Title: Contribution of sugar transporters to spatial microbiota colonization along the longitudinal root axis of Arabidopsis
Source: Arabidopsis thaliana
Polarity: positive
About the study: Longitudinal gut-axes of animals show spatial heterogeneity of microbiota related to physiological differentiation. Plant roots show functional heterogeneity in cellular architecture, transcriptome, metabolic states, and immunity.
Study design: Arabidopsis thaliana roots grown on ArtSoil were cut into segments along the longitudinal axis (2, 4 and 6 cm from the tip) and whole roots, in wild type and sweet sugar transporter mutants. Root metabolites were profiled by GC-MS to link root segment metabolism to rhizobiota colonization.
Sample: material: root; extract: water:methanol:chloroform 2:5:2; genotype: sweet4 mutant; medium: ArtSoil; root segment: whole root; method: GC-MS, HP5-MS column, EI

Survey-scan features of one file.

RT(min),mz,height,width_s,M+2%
21.63,217.1,5.2e4,3,-
21.63,191.1,3.8e4,2,-
21.95,324.1,1.9e5,2,11
21.95,73.1,1.7e5,2,-
21.95,361.2,1.6e5,2,16
21.95,217.1,1.4e5,2,15
21.95,169.1,5.3e4,1,9
21.95,271.1,5.0e4,2,12
21.95,129.0,4.8e4,2,-
21.95,243.1,4.5e4,2,-
21.95,450.2,4.0e4,1,23
21.95,103.0,3.9e4,2,-
21.95,205.1,2.4e4,2,-
21.95,309.1,2.2e4,2,15
21.99,204.1,2.8e5,2,9
21.99,191.1,5.1e4,2,-
22.15,354.2,2.8e4,2,-
22.15,355.1,4.0e4,2,21
22.15,221.1,3.2e4,2,16
22.16,281.0,3.3e4,8,-
22.16,429.1,2.2e4,2,-
22.75,361.2,2.4e4,2,18
23.06,297.1,3.4e4,2,-
23.32,343.3,4.6e4,2,7
23.33,129.0,4.5e4,2,-
23.33,382.4,4.4e4,2,6
23.52,69.1,2.9e4,2,-
23.52,81.1,2.6e4,2,-
23.52,83.1,7.1e4,2,-
23.52,129.1,5.6e4,2,-
23.52,255.2,5.1e4,2,18
23.52,133.1,3.0e4,2,-
23.52,159.1,2.4e4,2,-
23.52,145.1,2.3e4,2,-
23.52,253.1,2.2e4,3,-
23.52,394.4,4.7e4,2,6
23.52,484.5,4.2e4,2,13
23.67,217.1,6.0e4,3,-
23.68,393.2,4.7e4,2,20
23.68,450.2,2.8e4,2,22
23.68,361.2,2.6e4,2,18
23.68,321.1,2.6e4,2,13
23.92,71.1,4.2e4,2,-
23.92,69.1,4.2e4,2,-
23.92,97.1,3.1e4,2,-
23.92,137.1,2.2e4,2,-
23.92,396.4,3.4e5,2,6
23.92,357.4,3.1e5,2,4
23.92,129.1,2.8e5,2,22
23.92,486.5,1.4e5,2,12
23.92,381.4,1.3e5,2,6
23.92,121.1,9.8e4,2,-
23.92,145.1,9.6e4,2,-
23.92,73.1,9.6e4,3,-
23.92,95.1,9.1e4,2,-
23.92,255.2,8.8e4,2,9
23.92,356.3,8.5e4,2,-
23.92,107.1,8.1e4,2,-
23.92,119.1,7.8e4,2,-
23.92,75.0,7.6e4,3,-
23.92,159.1,7.2e4,2,-
23.92,133.1,7.0e4,2,-
23.92,161.1,6.9e4,2,-
23.92,81.1,6.8e4,2,-
23.92,105.1,6.3e4,2,-
23.92,109.1,6.1e4,2,-
23.92,275.3,6.0e4,2,4
23.92,217.1,5.9e4,3,-
23.92,160.1,5.6e4,2,-
23.92,135.1,5.6e4,2,-
23.92,163.1,5.6e4,2,23
23.92,143.1,5.0e4,2,-
23.92,120.1,4.8e4,2,-
23.92,213.1,4.8e4,2,-
23.92,149.1,4.7e4,2,-
23.92,93.1,4.7e4,2,-
23.92,85.1,4.4e4,2,-
23.92,173.1,4.1e4,2,-
23.92,91.1,4.0e4,2,-
23.92,79.1,3.5e4,3,-
23.92,148.1,3.4e4,3,-
23.92,203.2,3.4e4,2,-
23.92,111.1,3.3e4,2,23
23.92,123.1,3.2e4,2,-
23.92,146.1,3.1e4,2,-
23.92,175.1,3.0e4,2,-
23.92,215.2,2.9e4,2,-
23.92,155.1,2.8e4,2,-
23.92,83.1,2.7e4,2,-
23.92,177.1,2.7e4,2,-
23.92,67.1,2.6e4,2,-
23.92,157.1,2.6e4,2,-
23.92,117.1,2.5e4,2,-
23.92,303.3,2.5e4,2,-
23.92,329.3,2.3e4,2,-
23.92,199.1,2.2e4,2,-
23.92,201.1,2.2e4,2,-
23.93,471.4,4.2e4,2,11
23.93,189.1,2.6e4,2,-
23.93,355.3,2.5e4,2,-
